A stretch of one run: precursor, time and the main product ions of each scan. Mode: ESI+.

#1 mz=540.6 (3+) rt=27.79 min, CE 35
(271.1 54)
(308.1 30)
(309.4 35)
(310.3 43)
(314.8 51)
(370.1 43)
(410.1 72)
(429.4 47)
(439.9 92)
(454.6 39)
(464.2 69)
(467.4 53)
(495.0 100)
(513.0 39)
(518.0 80)
(522.2 53)
(523.7 49)
(526.0 26)
(558.4 55)
(584.6 28)
(603.9 23)
(736.6 27)

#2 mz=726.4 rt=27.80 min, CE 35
(350.2 28)
(465.0 26)
(469.5 16)
(509.3 23)
(540.2 22)
(545.3 25)
(563.5 16)
(596.9 49)
(609.3 21)
(612.6 42)
(621.6 22)
(627.5 95)
(628.5 32)
(640.4 34)
(645.4 16)
(662.6 21)
(667.7 17)
(682.1 100)
(685.6 25)
(707.4 18)
(708.2 73)
(715.0 73)

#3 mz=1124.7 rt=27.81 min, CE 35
(863.5 2)
(898.6 2)
(994.6 7)
(995.6 7)
(1037.7 2)
(1038.7 4)
(1065.7 100)
(1066.7 91)
(1095.6 3)
(1096.7 3)
(1105.7 24)
(1106.7 23)

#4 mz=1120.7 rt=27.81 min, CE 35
(589.5 22)
(638.3 40)
(646.1 50)
(688.3 21)
(767.0 24)
(778.2 26)
(784.4 27)
(796.3 22)
(797.1 65)
(866.2 30)
(878.2 66)
(879.6 17)
(890.2 53)
(949.0 32)
(989.8 100)
(999.3 22)
(1007.7 72)
(1010.8 41)
(1013.0 21)
(1062.8 25)
(1093.4 46)
(1103.2 21)

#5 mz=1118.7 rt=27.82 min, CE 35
(641.1 10)
(938.9 26)
(1099.8 100)
(1100.5 54)

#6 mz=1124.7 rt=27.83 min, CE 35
(863.5 3)
(864.6 3)
(994.5 6)
(995.7 6)
(1037.7 3)
(1038.6 3)
(1065.7 67)
(1066.7 100)
(1095.6 3)
(1096.8 4)
(1105.7 17)
(1106.7 25)

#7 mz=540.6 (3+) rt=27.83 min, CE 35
(341.2 3)
(387.2 2)
(449.3 2)
(491.4 4)
(494.6 5)
(495.2 4)
(498.6 5)
(505.2 2)
(511.8 2)
(519.5 5)
(522.1 5)
(523.0 6)
(525.6 13)
(680.5 5)
(728.3 6)
(736.8 100)
(737.8 5)
(872.7 3)
(1137.8 3)

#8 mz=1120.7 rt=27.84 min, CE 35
(471.1 10)
(570.4 36)
(651.6 25)
(747.7 29)
(766.9 13)
(802.6 8)
(831.0 40)
(851.9 17)
(878.3 10)
(879.7 39)
(889.9 29)
(945.7 14)
(964.3 30)
(989.9 100)
(995.8 8)
(1004.4 14)
(1007.6 72)
(1021.4 19)
(1086.3 17)
(1092.9 25)
(1093.8 41)
(1107.6 24)

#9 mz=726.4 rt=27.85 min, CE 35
(269.6 8)
(298.2 8)
(351.2 9)
(439.1 33)
(454.1 14)
(531.1 21)
(562.2 15)
(585.4 7)
(608.1 13)
(609.2 100)
(613.1 28)
(627.3 68)
(628.3 25)
(644.4 23)
(667.0 48)
(668.0 21)
(676.8 72)
(685.0 53)
(690.4 8)
(698.8 36)
(708.1 53)
(709.2 15)

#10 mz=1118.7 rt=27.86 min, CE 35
(569.3 22)
(576.2 31)
(648.5 100)
(922.8 57)
(1082.0 36)

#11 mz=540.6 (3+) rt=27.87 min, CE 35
(471.0 3)
(491.4 22)
(497.7 2)
(519.2 3)
(525.9 5)
(680.3 9)
(736.7 100)
(738.3 3)
(994.6 3)

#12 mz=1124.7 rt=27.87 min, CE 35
(863.5 2)
(994.6 6)
(995.6 7)
(1037.8 2)
(1038.7 4)
(1062.8 2)
(1065.7 81)
(1066.6 100)
(1095.6 3)
(1096.6 4)
(1105.6 17)
(1106.6 25)

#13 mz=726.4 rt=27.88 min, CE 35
(372.4 31)
(433.1 24)
(435.6 8)
(458.0 23)
(463.0 18)
(477.0 13)
(516.2 10)
(520.3 27)
(563.7 49)
(582.0 34)
(586.3 22)
(608.1 10)
(608.8 32)
(609.5 30)
(627.5 48)
(628.5 17)
(640.2 35)
(649.2 24)
(652.6 18)
(670.5 22)
(690.9 8)
(708.2 100)

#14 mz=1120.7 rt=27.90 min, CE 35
(518.2 16)
(572.5 14)
(651.6 14)
(658.0 13)
(723.2 22)
(740.5 14)
(765.4 28)
(835.8 20)
(852.6 21)
(863.7 21)
(878.2 18)
(879.2 27)
(948.4 16)
(964.5 49)
(990.0 100)
(1004.7 21)
(1007.6 64)
(1015.3 13)
(1062.9 14)
(1077.6 25)
(1102.6 19)
(1104.4 20)

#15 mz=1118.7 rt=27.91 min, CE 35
(486.8 66)
(666.1 36)
(682.1 100)
(689.6 23)
(771.5 31)
(776.5 40)
(881.4 19)
(892.7 34)
(973.1 9)
(1073.0 12)
(1074.2 38)
(1101.7 17)

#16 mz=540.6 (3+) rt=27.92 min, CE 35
(191.1 30)
(193.3 14)
(226.3 17)
(234.9 11)
(256.3 14)
(309.8 28)
(341.3 10)
(368.3 12)
(371.3 21)
(377.4 53)
(378.9 46)
(404.8 56)
(440.1 27)
(443.0 45)
(478.5 12)
(509.8 28)
(512.5 51)
(513.4 10)
(522.3 100)
(523.5 8)
(524.6 16)
(736.4 34)

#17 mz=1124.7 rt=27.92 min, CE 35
(864.5 2)
(994.5 4)
(995.6 7)
(1038.7 5)
(1065.6 61)
(1066.6 100)
(1096.7 4)
(1105.6 14)
(1106.6 27)

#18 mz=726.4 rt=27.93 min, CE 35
(312.3 14)
(334.2 13)
(425.2 15)
(431.3 7)
(433.9 27)
(453.0 9)
(491.4 22)
(514.4 20)
(541.3 14)
(549.3 8)
(564.4 14)
(579.0 7)
(583.2 21)
(605.5 9)
(609.3 100)
(613.7 17)
(627.3 36)
(689.1 11)
(693.5 10)
(707.2 23)
(708.2 43)
(709.6 15)

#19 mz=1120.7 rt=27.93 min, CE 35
(513.4 17)
(563.1 13)
(602.7 28)
(654.0 22)
(756.2 19)
(762.5 34)
(765.4 25)
(778.2 28)
(790.0 18)
(878.1 70)
(886.7 13)
(890.1 81)
(922.5 24)
(943.9 16)
(989.9 60)
(1007.8 38)
(1010.3 13)
(1031.5 29)
(1036.9 100)
(1071.5 17)
(1077.5 19)
(1093.7 53)

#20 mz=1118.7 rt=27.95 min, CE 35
(665.9 19)
(681.1 5)
(806.5 18)
(1079.9 100)
(1082.2 5)
(1092.1 34)

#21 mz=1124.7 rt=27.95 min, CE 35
(863.6 2)
(994.6 7)
(995.6 6)
(1037.6 3)
(1038.6 3)
(1065.7 100)
(1066.6 87)
(1095.7 4)
(1096.7 3)
(1105.7 21)
(1106.7 24)

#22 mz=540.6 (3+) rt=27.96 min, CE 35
(260.5 20)
(271.2 13)
(327.3 10)
(360.1 23)
(364.1 13)
(369.3 36)
(420.3 45)
(421.9 100)
(438.1 23)
(462.5 26)
(495.0 16)
(499.4 29)
(505.3 21)
(512.0 19)
(522.5 74)
(679.8 30)
(737.1 58)

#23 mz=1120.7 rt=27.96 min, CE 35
(322.0 9)
(453.4 10)
(462.2 11)
(653.3 15)
(698.8 43)
(717.4 13)
(765.7 10)
(766.9 14)
(877.9 9)
(879.4 12)
(948.8 28)
(962.5 31)
(963.4 10)
(989.9 100)
(991.3 13)
(994.6 19)
(1007.6 34)
(1010.3 14)
(1056.7 12)
(1093.7 20)
(1095.0 17)
(1102.6 26)

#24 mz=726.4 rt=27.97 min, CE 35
(265.0 41)
(419.6 9)
(478.5 21)
(486.1 14)
(537.4 15)
(563.5 18)
(564.4 8)
(578.4 12)
(580.3 11)
(581.0 10)
(596.1 12)
(598.6 18)
(606.4 22)
(609.5 22)
(613.3 8)
(614.2 13)
(627.4 100)
(628.2 23)
(664.1 26)
(680.2 49)
(681.5 14)
(707.4 43)

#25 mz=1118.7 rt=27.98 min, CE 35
(373.1 23)
(504.3 66)
(515.3 59)
(681.6 100)
(794.0 87)
(886.3 70)
(1060.8 32)

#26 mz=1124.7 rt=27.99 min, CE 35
(863.5 3)
(864.5 2)
(994.7 8)
(995.7 7)
(1037.6 3)
(1038.7 3)
(1065.7 100)
(1066.6 90)
(1095.7 4)
(1096.8 3)
(1105.7 24)
(1106.7 23)

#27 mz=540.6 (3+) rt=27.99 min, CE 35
(307.2 23)
(310.2 34)
(327.1 16)
(334.4 64)
(336.1 13)
(359.1 17)
(367.0 37)
(423.9 48)
(487.7 27)
(497.1 35)
(504.4 34)
(522.4 54)
(523.3 36)
(536.9 24)
(736.4 100)

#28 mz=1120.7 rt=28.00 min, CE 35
(555.2 18)
(659.0 14)
(704.7 12)
(785.7 27)
(786.6 14)
(798.4 41)
(811.2 13)
(828.5 12)
(871.6 14)
(878.0 21)
(879.9 12)
(940.4 14)
(958.3 33)
(964.6 18)
(966.5 23)
(990.0 100)
(994.5 12)
(1007.9 54)
(1021.4 44)
(1093.4 39)
(1098.1 21)
(1102.5 16)

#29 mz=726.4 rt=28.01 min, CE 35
(221.9 21)
(243.3 29)
(254.3 38)
(315.6 30)
(460.4 50)
(491.6 29)
(516.2 36)
(546.0 27)
(564.8 27)
(573.4 38)
(592.1 29)
(594.8 78)
(609.4 100)
(613.6 29)
(627.3 95)
(628.4 29)
(658.7 27)
(680.4 69)
(682.5 20)
(694.3 36)
(698.3 32)
(710.1 61)

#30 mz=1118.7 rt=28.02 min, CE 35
(394.7 31)
(488.4 22)
(766.5 51)
(827.2 37)
(894.2 31)
(938.9 35)
(971.1 58)
(985.3 18)
(989.5 65)
(1075.4 72)
(1100.4 19)
(1101.4 100)
(1102.1 22)
(1105.8 31)

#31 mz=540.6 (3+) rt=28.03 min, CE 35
(278.4 7)
(331.3 4)
(354.3 3)
(364.3 4)
(386.5 5)
(406.0 5)
(407.0 3)
(408.2 4)
(427.7 3)
(449.5 3)
(479.3 5)
(482.4 3)
(484.8 7)
(491.7 13)
(497.6 8)
(505.4 3)
(611.2 2)
(631.7 4)
(736.6 100)
(737.4 6)
(740.5 4)
(784.5 3)

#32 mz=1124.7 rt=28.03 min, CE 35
(864.5 2)
(898.5 3)
(994.5 7)
(995.7 7)
(1037.7 3)
(1038.6 5)
(1061.7 2)
(1065.7 100)
(1066.6 100)
(1095.6 3)
(1096.7 4)
(1105.7 21)
(1106.6 26)

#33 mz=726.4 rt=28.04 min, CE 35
(347.3 19)
(376.2 78)
(465.1 30)
(497.1 22)
(564.3 42)
(589.0 52)
(591.8 24)
(596.4 45)
(608.8 71)
(609.5 72)
(613.1 34)
(624.1 24)
(627.0 17)
(627.6 91)
(628.4 100)
(659.9 37)
(667.0 31)
(678.1 50)
(689.9 30)
(708.3 31)
(710.4 22)
(726.1 38)

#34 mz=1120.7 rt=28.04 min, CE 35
(559.3 16)
(651.8 13)
(677.3 12)
(722.9 5)
(747.5 14)
(778.0 51)
(863.6 9)
(878.0 30)
(890.1 46)
(940.5 18)
(949.6 13)
(950.6 10)
(958.5 15)
(964.8 6)
(989.9 75)
(994.8 18)
(1007.7 8)
(1010.6 35)
(1056.1 20)
(1077.8 13)
(1093.5 100)
(1102.2 32)

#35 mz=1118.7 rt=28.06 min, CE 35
(648.4 14)
(666.3 21)
(693.3 16)
(721.2 34)
(784.2 14)
(884.3 18)
(892.3 14)
(965.3 6)
(971.0 8)
(1046.9 8)
(1087.2 20)
(1100.6 100)

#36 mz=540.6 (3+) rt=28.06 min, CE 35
(181.2 4)
(210.1 8)
(284.5 7)
(376.3 3)
(377.3 7)
(421.0 4)
(441.7 3)
(461.1 10)
(472.7 3)
(491.2 29)
(498.1 3)
(504.2 6)
(506.0 3)
(523.2 12)
(529.7 6)
(583.4 5)
(680.1 8)
(736.4 100)
(737.0 74)
(742.7 6)
(808.6 5)
(967.2 10)

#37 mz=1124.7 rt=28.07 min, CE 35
(863.6 3)
(864.5 2)
(994.6 8)
(995.7 6)
(1037.7 4)
(1038.7 3)
(1062.8 2)
(1065.7 100)
(1066.6 89)
(1095.6 3)
(1096.8 3)
(1105.7 22)
(1106.6 25)

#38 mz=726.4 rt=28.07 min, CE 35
(256.9 15)
(301.2 11)
(377.8 62)
(425.5 10)
(469.1 15)
(496.1 8)
(550.5 9)
(553.3 17)
(564.1 12)
(571.4 31)
(582.0 18)
(609.3 29)
(613.9 12)
(614.5 16)
(618.2 8)
(627.5 26)
(629.2 16)
(646.0 17)
(673.3 38)
(689.7 22)
(708.0 100)
(710.9 19)

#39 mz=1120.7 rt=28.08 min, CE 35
(521.4 11)
(595.5 15)
(654.3 14)
(702.9 48)
(736.7 18)
(756.7 18)
(778.1 17)
(851.6 11)
(863.5 14)
(877.9 40)
(879.7 30)
(889.9 12)
(964.8 27)
(976.4 18)
(990.1 78)
(1007.7 100)
(1010.7 27)
(1062.6 12)
(1077.8 26)
(1088.2 12)
(1093.7 19)
(1102.5 11)

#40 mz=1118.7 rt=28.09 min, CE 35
(648.3 96)
(652.0 59)
(785.1 60)
(1074.1 75)
(1076.5 60)
(1088.0 100)
(1100.3 74)

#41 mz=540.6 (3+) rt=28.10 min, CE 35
(171.4 2)
(392.4 2)
(405.3 4)
(410.0 2)
(428.2 4)
(449.4 2)
(474.8 2)
(477.4 4)
(478.4 3)
(484.2 2)
(486.3 4)
(491.3 3)
(510.1 9)
(526.0 6)
(531.9 3)
(680.4 6)
(728.2 3)
(736.6 100)
(737.5 8)
(994.5 6)
(1037.4 2)

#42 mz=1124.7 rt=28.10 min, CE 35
(994.6 6)
(995.6 7)
(1037.6 3)
(1038.6 4)
(1065.7 78)
(1066.7 100)
(1095.7 2)
(1096.7 3)
(1105.7 18)
(1106.7 25)

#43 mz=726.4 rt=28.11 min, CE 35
(220.1 16)
(284.0 15)
(316.3 20)
(326.2 15)
(461.1 17)
(514.3 35)
(540.3 21)
(554.6 28)
(569.5 19)
(588.2 17)
(609.1 47)
(627.5 72)
(628.5 16)
(629.5 21)
(644.2 30)
(680.2 37)
(682.5 33)
(685.4 44)
(694.1 18)
(696.9 20)
(707.5 100)
(708.3 58)

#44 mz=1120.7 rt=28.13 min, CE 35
(563.5 19)
(691.4 20)
(765.6 42)
(778.1 23)
(813.0 19)
(822.7 23)
(878.0 19)
(890.4 67)
(911.4 51)
(950.6 22)
(954.9 74)
(964.9 25)
(981.6 54)
(990.2 100)
(994.6 31)
(1010.6 21)
(1035.4 32)
(1056.2 43)
(1062.7 18)
(1084.6 18)
(1092.7 18)
(1093.7 18)

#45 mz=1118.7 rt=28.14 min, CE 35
(542.0 7)
(569.2 25)
(686.0 8)
(755.9 52)
(764.4 11)
(784.4 33)
(822.2 13)
(851.5 18)
(921.2 24)
(956.1 8)
(1055.0 100)
(1070.9 25)
(1090.9 33)
(1100.1 18)

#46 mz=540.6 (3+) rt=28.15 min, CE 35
(159.3 37)
(194.7 10)
(215.4 65)
(231.1 7)
(297.4 22)
(310.0 29)
(327.4 31)
(340.3 28)
(379.1 55)
(439.8 31)
(460.3 100)
(468.1 35)
(477.1 17)
(481.1 28)
(512.9 42)
(522.1 48)
(523.2 80)
(736.4 68)
(784.3 61)
(809.5 20)

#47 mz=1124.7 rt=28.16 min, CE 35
(994.7 4)
(995.6 7)
(1037.8 2)
(1038.7 4)
(1065.7 56)
(1066.6 100)
(1096.7 4)
(1105.6 12)
(1106.7 26)

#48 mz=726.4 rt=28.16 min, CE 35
(239.2 13)
(333.3 44)
(336.2 11)
(454.5 12)
(488.5 12)
(492.3 17)
(536.5 18)
(564.4 23)
(597.5 12)
(609.1 100)
(613.4 24)
(621.4 15)
(623.5 20)
(627.5 56)
(628.5 19)
(662.4 13)
(670.3 13)
(685.4 19)
(686.9 14)
(695.0 9)
(708.3 60)
(710.0 12)

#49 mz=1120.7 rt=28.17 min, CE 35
(608.4 30)
(673.4 43)
(713.4 36)
(733.7 51)
(734.5 20)
(746.0 33)
(779.9 27)
(785.6 24)
(878.3 30)
(893.8 26)
(904.7 30)
(923.5 23)
(948.8 76)
(957.2 22)
(990.2 100)
(994.5 53)
(1007.7 45)
(1010.6 57)
(1040.6 31)
(1062.9 27)
(1077.6 86)
(1093.7 76)

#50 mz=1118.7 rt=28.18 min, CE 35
(608.2 14)
(666.3 71)
(667.2 100)
(760.8 55)
(773.1 35)
(847.0 31)
(1100.0 25)

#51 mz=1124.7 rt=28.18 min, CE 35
(994.6 8)
(995.6 5)
(1037.6 4)
(1038.7 3)
(1065.7 100)
(1066.6 86)
(1095.7 3)
(1096.7 3)
(1105.7 23)
(1106.6 21)

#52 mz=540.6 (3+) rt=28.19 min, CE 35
(278.4 5)
(342.3 3)
(360.1 3)
(380.2 3)
(406.6 5)
(461.3 3)
(468.8 4)
(485.4 11)
(491.4 50)
(495.7 7)
(497.8 4)
(498.4 3)
(510.1 35)
(523.0 5)
(526.1 5)
(582.9 7)
(611.3 5)
(626.3 8)
(679.6 3)
(736.3 76)
(736.9 100)
(766.4 3)

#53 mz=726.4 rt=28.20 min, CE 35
(465.3 35)
(475.1 36)
(497.6 46)
(518.0 44)
(521.8 58)
(546.2 18)
(558.6 40)
(564.7 24)
(585.3 27)
(591.3 16)
(609.4 87)
(610.2 36)
(627.5 100)
(628.6 31)
(644.9 86)
(652.3 35)
(653.5 53)
(682.7 37)
(685.1 18)
(689.3 27)
(690.6 22)
(708.3 63)

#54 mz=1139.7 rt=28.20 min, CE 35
(1010.6 5)
(1053.5 2)
(1081.6 100)
(1111.7 3)
(1121.6 40)

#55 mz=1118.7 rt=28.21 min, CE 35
(620.3 6)
(682.7 26)
(702.1 34)
(745.6 32)
(774.5 12)
(840.1 16)
(877.6 10)
(880.5 8)
(920.3 8)
(1070.5 100)
(1088.1 43)
(1100.3 12)

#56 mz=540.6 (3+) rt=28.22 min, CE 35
(178.1 14)
(310.1 32)
(378.2 17)
(380.1 28)
(393.2 26)
(395.3 100)
(396.3 28)
(407.7 54)
(448.0 55)
(471.9 50)
(482.7 31)
(494.2 28)
(499.1 51)
(503.1 78)
(505.2 19)
(509.5 85)
(512.6 33)
(513.6 36)
(558.0 60)
(744.9 67)
(755.2 44)
(784.4 21)

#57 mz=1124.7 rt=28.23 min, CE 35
(863.6 2)
(898.6 2)
(994.5 7)
(995.7 5)
(1037.6 3)
(1038.7 3)
(1065.6 100)
(1066.6 78)
(1095.7 3)
(1096.6 3)
(1105.7 21)
(1106.7 19)

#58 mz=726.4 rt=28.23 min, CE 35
(331.3 26)
(445.5 38)
(448.2 8)
(474.3 9)
(479.3 29)
(487.7 27)
(499.5 8)
(523.4 23)
(563.8 13)
(594.7 28)
(606.5 28)
(609.0 100)
(613.7 74)
(627.3 44)
(628.5 35)
(637.8 21)
(668.0 12)
(678.1 16)
(682.5 15)
(685.1 57)
(707.4 46)
(708.6 26)

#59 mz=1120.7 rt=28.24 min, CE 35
(622.1 13)
(680.3 26)
(778.0 44)
(790.1 29)
(813.3 31)
(876.4 13)
(878.2 19)
(890.1 60)
(912.1 68)
(920.7 34)
(930.5 14)
(948.7 21)
(958.2 13)
(980.9 26)
(990.4 39)
(1007.8 91)
(1010.6 100)
(1025.7 51)
(1074.9 22)
(1084.5 58)
(1093.5 39)
(1102.2 22)

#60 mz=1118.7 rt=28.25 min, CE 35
(682.3 66)
(766.9 40)
(833.3 47)
(1010.3 54)
(1054.8 18)
(1091.6 41)
(1100.8 100)

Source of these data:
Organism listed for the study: Brassica oleracea var. capitata
Mass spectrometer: LTQ-FT (Thermo Fisher Scientific)
Sample: cultivar: YR Seisyun; tissue: leaf; organism: Brassica oleracea var. capitata
Data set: Effect of compost for cabbage metabolites
